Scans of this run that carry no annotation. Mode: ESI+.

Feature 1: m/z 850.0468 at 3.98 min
808.000 [1.000], 809.005 [0.332], 523.973 [0.298], 850.036 [0.208], 287.902 [0.196], 228.124 [0.189], 731.547 [0.174], 581.318 [0.172], 765.162 [0.155], 229.130 [0.150], 545.978 [0.148], 608.083 [0.148], 359.931 [0.133], 455.074 [0.133], 570.055 [0.133], 703.045 [0.133], 761.033 [0.128], 372.688 [0.123]

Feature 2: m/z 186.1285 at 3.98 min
163.115 [1.000], 186.129 [0.759], 181.124 [0.298], 145.101 [0.198], 127.093 [0.130], 146.110 [0.076], 182.129 [0.072], 122.064 [0.071], 89.041 [0.065], 164.110 [0.065], 111.041 [0.045], 177.074 [0.043]

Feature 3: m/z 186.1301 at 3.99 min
163.117 [1.000], 186.133 [0.774], 145.104 [0.478], 181.129 [0.214], 164.117 [0.108], 143.995 [0.073], 153.095 [0.068], 108.054 [0.065], 127.093 [0.064], 107.057 [0.062], 79.020 [0.060], 127.074 [0.044], 140.070 [0.043], 182.129 [0.040]

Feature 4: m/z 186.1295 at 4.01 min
163.114 [1.000], 186.132 [0.660], 181.124 [0.269], 127.094 [0.170], 99.066 [0.120], 162.004 [0.089], 130.123 [0.083]

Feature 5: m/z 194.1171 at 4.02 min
194.117 [1.000], 135.043 [0.278]

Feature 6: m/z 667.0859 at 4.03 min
622.035 [1.000], 173.068 [0.224], 310.950 [0.220], 548.925 [0.218], 300.906 [0.195], 435.926 [0.191], 200.954 [0.181], 568.743 [0.170], 411.852 [0.154], 322.030 [0.151], 562.854 [0.145], 475.997 [0.141], 606.908 [0.137], 583.056 [0.135], 471.000 [0.129], 289.944 [0.127], 539.987 [0.114], 317.885 [0.106]

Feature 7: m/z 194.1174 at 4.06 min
194.118 [1.000], 194.253 [0.103], 194.055 [0.059], 194.035 [0.035]

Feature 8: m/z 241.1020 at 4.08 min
241.102 [1.000], 183.167 [0.253], 167.109 [0.151], 179.137 [0.122], 182.835 [0.108]

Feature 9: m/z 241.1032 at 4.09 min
241.107 [1.000], 223.158 [0.051], 173.957 [0.015]

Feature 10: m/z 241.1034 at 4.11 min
241.102 [1.000], 183.175 [0.137], 134.104 [0.132], 200.131 [0.093], 163.151 [0.078]

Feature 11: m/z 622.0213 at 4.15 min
228.119 [1.000], 540.031 [0.633], 287.960 [0.488], 274.933 [0.484], 558.008 [0.446], 394.976 [0.391], 307.002 [0.386], 574.230 [0.377], 227.932 [0.335], 413.971 [0.335], 267.937 [0.330], 249.901 [0.312], 582.087 [0.302], 487.961 [0.298], 429.998 [0.288], 463.142 [0.275], 538.128 [0.275], 349.966 [0.256]

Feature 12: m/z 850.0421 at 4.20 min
808.003 [1.000], 817.961 [0.556], 809.020 [0.378], 228.122 [0.349], 140.070 [0.303], 561.952 [0.299], 300.927 [0.263], 247.925 [0.260], 87.055 [0.250], 451.954 [0.250], 317.145 [0.234], 440.690 [0.230], 847.386 [0.207], 804.070 [0.201], 807.876 [0.197], 486.264 [0.194], 263.844 [0.191], 568.818 [0.191]

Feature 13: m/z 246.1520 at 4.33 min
187.124 [1.000], 83.017 [0.292], 82.025 [0.231], 205.046 [0.223], 165.112 [0.211], 188.819 [0.183], 169.119 [0.171], 155.070 [0.126]

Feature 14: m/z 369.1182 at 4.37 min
259.120 [1.000], 305.071 [0.748], 323.077 [0.458], 324.077 [0.343], 329.042 [0.258], 169.064 [0.249], 242.095 [0.219], 258.109 [0.211], 249.900 [0.197], 172.963 [0.186], 195.950 [0.162], 244.101 [0.131], 179.973 [0.090], 243.083 [0.082]

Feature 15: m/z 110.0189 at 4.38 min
87.000 [1.000], 110.021 [0.575]

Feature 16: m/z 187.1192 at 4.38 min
187.117 [1.000], 163.114 [0.272], 165.113 [0.240], 145.109 [0.211], 128.949 [0.164]

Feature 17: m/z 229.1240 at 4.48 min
229.123 [1.000], 163.949 [0.486], 110.101 [0.480], 169.049 [0.301], 169.158 [0.295]

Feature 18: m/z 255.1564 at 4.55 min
255.160 [1.000], 195.142 [0.661], 149.137 [0.202], 109.098 [0.175], 181.083 [0.163], 193.162 [0.161], 195.081 [0.161], 211.109 [0.151], 139.074 [0.131], 175.149 [0.112], 91.054 [0.110], 150.132 [0.067], 97.108 [0.047]

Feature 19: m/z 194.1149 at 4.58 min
172.978 [1.000], 135.045 [0.931], 188.061 [0.855], 189.047 [0.657], 133.945 [0.572]

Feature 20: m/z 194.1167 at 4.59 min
194.117 [1.000], 151.939 [0.117], 116.985 [0.113], 135.048 [0.113], 172.982 [0.108], 152.066 [0.101]

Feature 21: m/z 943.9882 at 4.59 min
360.201 [1.000], 515.285 [0.739], 197.130 [0.705], 776.568 [0.705], 784.985 [0.687], 878.109 [0.679], 215.059 [0.653], 373.174 [0.600], 472.729 [0.592], 512.837 [0.583], 471.240 [0.574], 399.959 [0.565], 802.221 [0.565], 670.069 [0.557], 679.870 [0.496], 641.360 [0.461], 292.094 [0.452], 309.131 [0.452]

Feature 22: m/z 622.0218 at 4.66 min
622.030 [1.000], 415.969 [0.152], 290.923 [0.138], 228.122 [0.134], 223.938 [0.115], 413.971 [0.113], 118.006 [0.112], 451.906 [0.112], 558.054 [0.108], 523.765 [0.094], 608.263 [0.093], 396.950 [0.088], 555.012 [0.088], 214.076 [0.087], 501.898 [0.086], 332.941 [0.084], 362.891 [0.084], 212.920 [0.079]

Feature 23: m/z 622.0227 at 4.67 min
622.023 [1.000], 477.997 [0.145], 311.951 [0.109], 292.916 [0.108], 542.026 [0.108], 558.029 [0.107], 524.982 [0.102], 334.956 [0.101], 87.048 [0.093], 351.969 [0.093], 556.943 [0.092], 413.984 [0.091], 620.149 [0.090], 533.502 [0.088], 268.994 [0.083], 290.004 [0.083], 540.021 [0.083], 269.938 [0.076]

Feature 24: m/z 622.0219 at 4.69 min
622.023 [1.000], 558.005 [0.165], 209.958 [0.134], 309.967 [0.121], 424.019 [0.106], 351.953 [0.102], 243.937 [0.100], 556.048 [0.097], 478.012 [0.086], 533.905 [0.082], 334.939 [0.079], 250.915 [0.076], 476.951 [0.076], 254.136 [0.075], 542.004 [0.075], 413.969 [0.074], 406.960 [0.072], 391.964 [0.069]

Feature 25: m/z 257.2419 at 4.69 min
257.242 [1.000], 167.034 [0.408], 233.114 [0.248], 240.028 [0.046]

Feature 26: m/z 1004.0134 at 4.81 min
944.024 [1.000], 167.084 [0.524], 110.070 [0.440], 256.962 [0.382], 547.672 [0.382], 480.985 [0.378], 946.636 [0.333], 355.252 [0.329], 979.515 [0.289], 303.209 [0.271], 504.736 [0.262], 636.446 [0.249], 228.114 [0.244], 328.094 [0.231], 938.236 [0.222], 834.078 [0.213], 690.744 [0.209], 440.163 [0.204]

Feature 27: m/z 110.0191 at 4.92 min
99.014 [1.000], 87.003 [0.562], 98.015 [0.373]

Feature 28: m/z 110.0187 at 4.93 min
98.511 [1.000], 110.016 [0.271], 108.516 [0.254], 89.507 [0.228], 89.999 [0.148]

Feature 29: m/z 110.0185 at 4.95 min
110.020 [1.000], 99.016 [0.765], 99.950 [0.620], 96.013 [0.480], 99.098 [0.140]

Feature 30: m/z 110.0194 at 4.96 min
90.007 [1.000], 108.021 [0.925], 110.018 [0.725], 87.002 [0.692]

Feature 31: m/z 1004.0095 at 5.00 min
943.989 [1.000], 944.972 [0.537], 992.516 [0.329], 945.028 [0.292], 751.431 [0.258], 402.154 [0.230], 774.469 [0.220], 812.119 [0.211], 781.845 [0.205], 941.006 [0.183], 689.423 [0.177], 235.116 [0.171], 329.185 [0.171], 336.024 [0.165], 555.598 [0.161], 916.805 [0.146], 945.974 [0.134], 970.380 [0.130]

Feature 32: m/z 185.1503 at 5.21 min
161.097 [1.000], 185.151 [0.891], 181.955 [0.531], 145.929 [0.503], 117.052 [0.456], 167.139 [0.408], 163.118 [0.333]

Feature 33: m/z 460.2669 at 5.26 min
415.218 [1.000], 460.267 [0.768], 119.084 [0.685], 416.209 [0.392], 397.196 [0.287], 120.089 [0.284], 207.026 [0.214], 325.107 [0.206], 252.921 [0.186], 358.855 [0.151], 403.092 [0.127], 415.259 [0.127], 344.187 [0.079], 331.738 [0.039]

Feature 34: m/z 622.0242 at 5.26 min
622.026 [1.000], 437.193 [0.304], 540.014 [0.164], 475.993 [0.128], 292.928 [0.100], 358.178 [0.098], 493.987 [0.082], 229.914 [0.081], 334.932 [0.081], 437.327 [0.077], 547.968 [0.077], 394.951 [0.075], 571.030 [0.075], 393.979 [0.071], 578.962 [0.070], 268.989 [0.069], 356.978 [0.069], 583.943 [0.069]

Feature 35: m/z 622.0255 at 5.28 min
622.026 [1.000], 245.937 [0.155], 351.972 [0.085], 413.976 [0.085], 393.966 [0.076], 265.944 [0.073], 206.145 [0.073], 241.956 [0.071], 567.007 [0.068], 585.082 [0.067], 274.929 [0.064], 232.979 [0.062], 477.983 [0.053], 349.928 [0.052], 486.034 [0.051], 395.969 [0.050], 403.072 [0.046], 583.065 [0.045]

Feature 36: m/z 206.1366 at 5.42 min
188.128 [1.000], 76.079 [0.680], 153.055 [0.544], 170.120 [0.427], 173.022 [0.272], 171.129 [0.170]

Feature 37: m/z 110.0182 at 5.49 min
87.003 [1.000], 110.021 [0.558], 99.012 [0.542], 79.019 [0.522], 86.007 [0.412], 99.046 [0.095]

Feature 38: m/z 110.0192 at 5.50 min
110.020 [1.000], 99.013 [0.390], 78.000 [0.225], 96.007 [0.108]

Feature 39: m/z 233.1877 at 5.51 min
233.190 [1.000], 131.089 [0.195], 97.106 [0.171], 192.128 [0.100]

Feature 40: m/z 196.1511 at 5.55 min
196.148 [1.000], 173.132 [0.595], 155.126 [0.311], 91.061 [0.146], 99.081 [0.144], 114.073 [0.136], 105.072 [0.132], 173.159 [0.123], 80.945 [0.089]

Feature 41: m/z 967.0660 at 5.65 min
922.009 [1.000], 923.032 [0.226], 790.003 [0.173], 654.909 [0.086], 909.600 [0.086], 140.066 [0.073], 764.857 [0.073], 362.129 [0.072], 928.130 [0.072], 922.928 [0.071], 924.008 [0.066], 465.025 [0.065], 678.960 [0.065], 842.450 [0.063], 627.005 [0.061], 477.229 [0.058], 796.016 [0.055], 851.821 [0.045]

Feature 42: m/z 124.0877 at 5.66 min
124.084 [1.000], 97.775 [0.089]

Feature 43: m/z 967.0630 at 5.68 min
922.013 [1.000], 926.448 [0.377], 477.175 [0.208], 923.007 [0.206], 458.198 [0.203], 292.119 [0.178], 923.103 [0.169], 927.800 [0.150], 543.974 [0.146], 688.163 [0.141], 617.023 [0.139], 549.977 [0.135], 228.118 [0.133], 498.246 [0.133], 930.930 [0.133], 429.773 [0.129], 629.773 [0.124], 902.793 [0.124]

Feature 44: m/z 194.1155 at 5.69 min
194.117 [1.000], 167.075 [0.262], 134.016 [0.249], 135.040 [0.148], 174.955 [0.144]

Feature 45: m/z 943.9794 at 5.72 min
943.983 [1.000], 901.813 [0.164], 127.086 [0.154], 99.046 [0.152], 898.855 [0.150], 198.105 [0.136], 468.142 [0.130], 813.522 [0.130], 162.013 [0.125], 608.011 [0.117], 622.176 [0.115], 540.697 [0.113], 669.671 [0.111], 942.041 [0.111], 710.037 [0.109], 228.102 [0.107], 415.019 [0.107], 842.061 [0.103]

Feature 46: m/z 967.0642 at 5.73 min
922.006 [1.000], 923.042 [0.249], 545.958 [0.191], 638.567 [0.161], 874.579 [0.139], 344.928 [0.134], 605.865 [0.123], 229.927 [0.119], 751.564 [0.116], 603.336 [0.107], 296.971 [0.099], 726.076 [0.096], 921.871 [0.096], 875.043 [0.094], 681.850 [0.087], 186.117 [0.081], 923.992 [0.076], 570.704 [0.074]

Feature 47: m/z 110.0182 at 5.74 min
110.019 [1.000], 86.997 [0.252], 99.010 [0.239], 99.945 [0.131], 98.069 [0.110]

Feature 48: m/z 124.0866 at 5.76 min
124.087 [1.000], 90.525 [0.206]

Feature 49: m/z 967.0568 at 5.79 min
922.012 [1.000], 923.004 [0.303], 565.956 [0.152], 922.090 [0.132], 248.807 [0.129], 228.131 [0.126], 884.198 [0.125], 923.057 [0.125], 274.070 [0.113], 677.955 [0.107], 352.957 [0.106], 440.815 [0.081], 204.960 [0.078], 923.954 [0.078], 789.983 [0.074], 915.932 [0.074], 330.071 [0.070], 622.137 [0.068]

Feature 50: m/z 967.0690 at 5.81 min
922.001 [1.000], 922.937 [0.242], 922.996 [0.225], 924.016 [0.214], 321.937 [0.203], 396.938 [0.197], 763.946 [0.195], 183.075 [0.178], 545.965 [0.152], 567.961 [0.150], 888.812 [0.141], 328.198 [0.137], 504.283 [0.124], 730.844 [0.122], 565.947 [0.111], 883.011 [0.111], 695.006 [0.103], 566.013 [0.092]

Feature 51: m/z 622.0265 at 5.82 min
622.026 [1.000], 228.122 [0.240], 558.001 [0.125], 433.935 [0.090], 394.966 [0.088], 309.945 [0.087], 355.155 [0.077], 227.935 [0.076], 311.952 [0.076], 226.921 [0.074], 229.919 [0.073], 247.928 [0.070], 435.994 [0.070], 363.190 [0.069], 369.119 [0.069], 243.939 [0.068], 532.984 [0.066], 329.992 [0.058]

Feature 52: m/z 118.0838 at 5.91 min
118.086 [1.000], 96.010 [0.100]

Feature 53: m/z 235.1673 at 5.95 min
235.169 [1.000], 121.097 [0.196], 179.109 [0.183], 194.963 [0.143], 212.853 [0.134]

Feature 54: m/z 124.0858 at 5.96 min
124.088 [1.000], 113.966 [0.264]

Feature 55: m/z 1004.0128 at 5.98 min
943.989 [1.000], 228.125 [0.408], 951.294 [0.390], 944.995 [0.378], 339.024 [0.283], 872.619 [0.283], 249.160 [0.238], 198.860 [0.229], 323.053 [0.229], 765.017 [0.229], 875.769 [0.207], 788.010 [0.204], 133.964 [0.180], 500.960 [0.180], 985.079 [0.180], 229.113 [0.171], 594.606 [0.165], 916.165 [0.159]

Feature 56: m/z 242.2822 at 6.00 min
242.281 [1.000], 84.090 [0.371], 219.195 [0.261]

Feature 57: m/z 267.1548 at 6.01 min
267.158 [1.000], 204.002 [0.303], 80.945 [0.167], 177.058 [0.149]

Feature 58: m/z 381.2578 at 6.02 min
381.259 [1.000], 346.373 [0.140], 179.090 [0.133], 332.924 [0.106], 198.866 [0.093], 297.188 [0.079], 335.205 [0.075], 298.287 [0.065]

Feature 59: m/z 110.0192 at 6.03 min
110.020 [1.000], 99.012 [0.598], 98.962 [0.472]

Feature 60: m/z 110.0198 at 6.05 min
77.999 [1.000], 110.020 [0.779], 99.012 [0.732], 96.009 [0.669], 98.857 [0.094]

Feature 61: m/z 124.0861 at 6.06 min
124.086 [1.000], 83.061 [0.137]

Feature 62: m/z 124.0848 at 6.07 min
97.101 [1.000]

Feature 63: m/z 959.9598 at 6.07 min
228.130 [1.000], 919.995 [0.552], 362.743 [0.531], 414.077 [0.496], 309.278 [0.469], 299.076 [0.454], 458.883 [0.412], 820.157 [0.384], 760.014 [0.350], 854.206 [0.350], 617.805 [0.322], 851.201 [0.322], 389.026 [0.315], 892.069 [0.273], 893.736 [0.259], 917.409 [0.259], 339.153 [0.252], 878.650 [0.238]

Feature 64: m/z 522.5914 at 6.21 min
477.238 [1.000], 510.508 [0.702], 228.116 [0.693], 281.249 [0.675], 298.092 [0.675], 322.214 [0.632], 270.322 [0.570], 289.063 [0.562], 348.787 [0.483], 307.086 [0.465], 304.058 [0.448], 297.329 [0.439], 399.861 [0.430], 464.900 [0.430], 250.987 [0.351], 480.059 [0.333], 483.958 [0.175]

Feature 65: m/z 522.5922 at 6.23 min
522.598 [1.000], 298.366 [0.138], 303.025 [0.133], 493.166 [0.129], 265.175 [0.124], 395.480 [0.121], 480.121 [0.121], 520.577 [0.121], 316.059 [0.120], 295.131 [0.118], 339.033 [0.117], 498.502 [0.115], 463.677 [0.112], 404.025 [0.111], 456.764 [0.099], 298.337 [0.093], 421.132 [0.093], 364.080 [0.084]

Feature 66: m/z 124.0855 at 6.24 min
113.963 [1.000]

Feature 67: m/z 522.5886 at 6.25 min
281.064 [1.000], 392.896 [0.824], 298.344 [0.772], 353.042 [0.745], 299.349 [0.702], 480.213 [0.693], 302.962 [0.649], 429.913 [0.623], 271.315 [0.588], 168.866 [0.570], 351.995 [0.535], 506.966 [0.535], 339.151 [0.526], 434.668 [0.526], 427.173 [0.509], 456.758 [0.421], 395.970 [0.404], 480.902 [0.298]

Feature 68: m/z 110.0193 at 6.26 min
98.513 [1.000], 97.514 [0.150], 89.506 [0.127], 90.511 [0.120], 77.269 [0.119], 99.528 [0.036]

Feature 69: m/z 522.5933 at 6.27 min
522.598 [1.000], 229.981 [0.141], 395.009 [0.121], 270.317 [0.115], 406.925 [0.114], 298.367 [0.113], 280.111 [0.087], 345.063 [0.083], 432.928 [0.083], 262.965 [0.075], 269.180 [0.072], 335.218 [0.067], 339.108 [0.065], 371.154 [0.052], 520.165 [0.034], 515.414 [0.016]

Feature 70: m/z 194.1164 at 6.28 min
194.118 [1.000], 171.948 [0.337], 167.073 [0.312], 152.126 [0.309], 135.045 [0.222]

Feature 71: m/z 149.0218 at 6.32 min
149.025 [1.000], 121.028 [0.135]

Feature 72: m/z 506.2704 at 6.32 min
228.121 [1.000], 229.123 [0.163], 301.142 [0.132], 226.113 [0.104], 453.025 [0.100], 447.911 [0.089], 319.226 [0.073], 363.916 [0.064], 468.197 [0.063], 303.142 [0.061], 429.321 [0.050], 503.350 [0.048], 230.127 [0.044], 308.726 [0.036]

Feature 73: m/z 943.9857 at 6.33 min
943.981 [1.000], 228.126 [0.660], 301.145 [0.421], 729.801 [0.397], 509.013 [0.368], 313.204 [0.344], 531.082 [0.292], 429.052 [0.287], 709.387 [0.275], 452.037 [0.271], 362.010 [0.263], 725.981 [0.263], 526.837 [0.251], 386.691 [0.247], 272.077 [0.231], 629.220 [0.219], 862.204 [0.215], 742.561 [0.182]

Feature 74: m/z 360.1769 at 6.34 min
301.142 [1.000], 249.044 [0.211], 302.141 [0.181], 276.986 [0.099], 226.078 [0.090], 80.951 [0.089], 245.077 [0.071], 358.225 [0.063], 273.836 [0.058]

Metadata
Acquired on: maXis
Study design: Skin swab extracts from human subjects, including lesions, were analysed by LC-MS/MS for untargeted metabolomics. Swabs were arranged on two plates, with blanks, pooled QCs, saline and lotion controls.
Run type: blank
Data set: skin swabs
